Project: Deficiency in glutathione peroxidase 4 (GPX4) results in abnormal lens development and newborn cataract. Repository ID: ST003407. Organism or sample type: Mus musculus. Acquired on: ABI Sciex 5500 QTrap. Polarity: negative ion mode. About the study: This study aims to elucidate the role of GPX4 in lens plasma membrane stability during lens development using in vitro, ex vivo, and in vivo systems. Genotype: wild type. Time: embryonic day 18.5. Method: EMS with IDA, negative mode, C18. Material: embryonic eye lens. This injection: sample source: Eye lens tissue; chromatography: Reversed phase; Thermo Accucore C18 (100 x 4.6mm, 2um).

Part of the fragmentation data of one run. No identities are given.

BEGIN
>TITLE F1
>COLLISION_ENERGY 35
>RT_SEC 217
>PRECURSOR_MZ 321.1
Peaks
(126.2, 20)
(144.3, 21)
(147.4, 63)
(148.1, 11)
(170.3, 18)
(176.3, 17)
(192.4, 33)
(196.3, 31)
(216.3, 67)
(232.4, 57)
(236.4, 30)
(241.9, 13)
(252.5, 37)
(260.3, 100)
(272.4, 31)
(280.4, 70)
(300.4, 94)
(302.4, 38)
END

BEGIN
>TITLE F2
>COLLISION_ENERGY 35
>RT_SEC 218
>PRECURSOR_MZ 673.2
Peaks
(320.3, 35)
(346.5, 37)
(354.4, 63)
(400.3, 36)
(402.4, 36)
(404.5, 35)
(408.5, 39)
(424.3, 77)
(430.4, 41)
(446.3, 39)
(448.4, 38)
(508.7, 40)
(528.4, 45)
(532.6, 40)
(552.6, 37)
(572.6, 45)
(612.5, 38)
(652.6, 100)
END

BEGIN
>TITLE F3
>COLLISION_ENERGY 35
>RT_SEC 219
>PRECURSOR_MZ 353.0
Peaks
(136.2, 13)
(166.7, 12)
(180.3, 11)
(196.3, 11)
(220.3, 21)
(226.5, 12)
(228.1, 19)
(246.3, 26)
(248.2, 30)
(268.6, 13)
(272.5, 28)
(274.4, 10)
(288.2, 19)
(292.3, 14)
(304.6, 14)
(312.4, 18)
(332.4, 100)
(334.6, 29)
END

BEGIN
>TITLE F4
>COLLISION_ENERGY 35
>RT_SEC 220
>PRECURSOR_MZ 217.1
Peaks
(110.4, 29)
(112.4, 39)
(128.3, 60)
(132.2, 58)
(148.3, 38)
(149.0, 9)
(152.4, 73)
(156.4, 44)
(158.3, 24)
(170.5, 27)
(171.8, 8)
(172.4, 26)
(176.3, 63)
(177.0, 10)
(188.3, 26)
(196.4, 100)
(198.3, 27)
(217.4, 64)
END

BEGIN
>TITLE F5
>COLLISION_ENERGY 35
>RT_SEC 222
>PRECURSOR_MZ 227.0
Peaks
(114.3, 5)
(134.3, 5)
(138.4, 5)
(140.4, 5)
(142.3, 65)
(142.9, 7)
(158.2, 5)
(162.4, 100)
(166.4, 13)
(178.4, 21)
(182.5, 22)
(182.9, 4)
(186.4, 10)
(198.4, 9)
(206.4, 33)
(208.5, 6)
END

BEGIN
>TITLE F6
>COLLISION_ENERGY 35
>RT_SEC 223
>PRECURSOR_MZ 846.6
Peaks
(304.3, 65)
(358.7, 28)
(372.3, 88)
(414.5, 56)
(444.3, 51)
(466.3, 51)
(478.3, 70)
(482.5, 79)
(522.7, 35)
(550.8, 37)
(600.5, 37)
(622.6, 100)
(642.6, 40)
(656.5, 49)
(722.9, 28)
(768.7, 56)
(806.9, 100)
(846.7, 49)
END

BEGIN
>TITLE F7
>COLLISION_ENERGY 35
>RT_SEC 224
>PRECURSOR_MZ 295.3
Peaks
(136.8, 29)
(146.6, 20)
(150.2, 26)
(166.2, 47)
(170.5, 14)
(184.3, 15)
(210.1, 16)
(212.5, 18)
(226.3, 41)
(228.3, 17)
(230.5, 28)
(234.1, 46)
(254.2, 100)
(266.4, 34)
(274.1, 41)
(276.5, 66)
(277.4, 28)
(295.4, 25)
END

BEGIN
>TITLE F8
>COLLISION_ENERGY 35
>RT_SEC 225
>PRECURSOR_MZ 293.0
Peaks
(148.5, 4)
(164.2, 5)
(164.7, 7)
(168.3, 14)
(180.6, 7)
(188.1, 7)
(190.7, 5)
(192.4, 24)
(204.5, 15)
(208.3, 6)
(208.8, 6)
(231.7, 9)
(232.3, 16)
(248.5, 17)
(252.4, 5)
(272.4, 15)
(274.2, 100)
(275.4, 13)
END

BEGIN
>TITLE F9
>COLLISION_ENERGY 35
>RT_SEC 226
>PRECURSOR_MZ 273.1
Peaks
(100.3, 9)
(118.3, 11)
(142.0, 34)
(162.3, 30)
(166.4, 11)
(170.4, 100)
(180.3, 39)
(188.5, 28)
(192.4, 16)
(204.1, 21)
(208.5, 59)
(212.2, 29)
(226.4, 48)
(228.3, 24)
(232.4, 73)
(244.9, 12)
(252.1, 17)
(252.6, 36)
END

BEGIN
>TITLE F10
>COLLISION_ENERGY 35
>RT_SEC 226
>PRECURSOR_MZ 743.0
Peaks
(348.4, 44)
(402.5, 44)
(424.4, 100)
(434.4, 33)
(436.3, 43)
(458.6, 67)
(478.6, 39)
(518.6, 85)
(538.5, 46)
(540.5, 44)
(582.5, 61)
(602.5, 44)
(622.5, 43)
(642.7, 54)
(662.5, 72)
(702.6, 50)
(704.7, 37)
(742.7, 61)
END

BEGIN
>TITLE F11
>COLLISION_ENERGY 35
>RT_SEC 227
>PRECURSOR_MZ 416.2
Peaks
(128.2, 21)
(158.4, 25)
(200.5, 41)
(226.3, 60)
(300.3, 23)
(301.5, 28)
(305.5, 23)
(307.4, 34)
(311.5, 36)
(315.4, 19)
(317.5, 55)
(319.6, 66)
(331.6, 57)
(335.4, 100)
(355.3, 58)
(375.4, 58)
(379.8, 23)
(395.7, 28)
END

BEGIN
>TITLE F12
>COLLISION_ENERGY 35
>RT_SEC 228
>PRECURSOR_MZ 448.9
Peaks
(300.4, 34)
(304.5, 100)
(312.5, 21)
(316.4, 35)
(320.2, 23)
(322.5, 24)
(324.5, 24)
(334.4, 48)
(340.4, 34)
(346.3, 21)
(348.3, 21)
(358.4, 38)
(368.5, 24)
(388.4, 41)
(408.4, 45)
(412.2, 32)
(428.4, 50)
(430.3, 23)
END
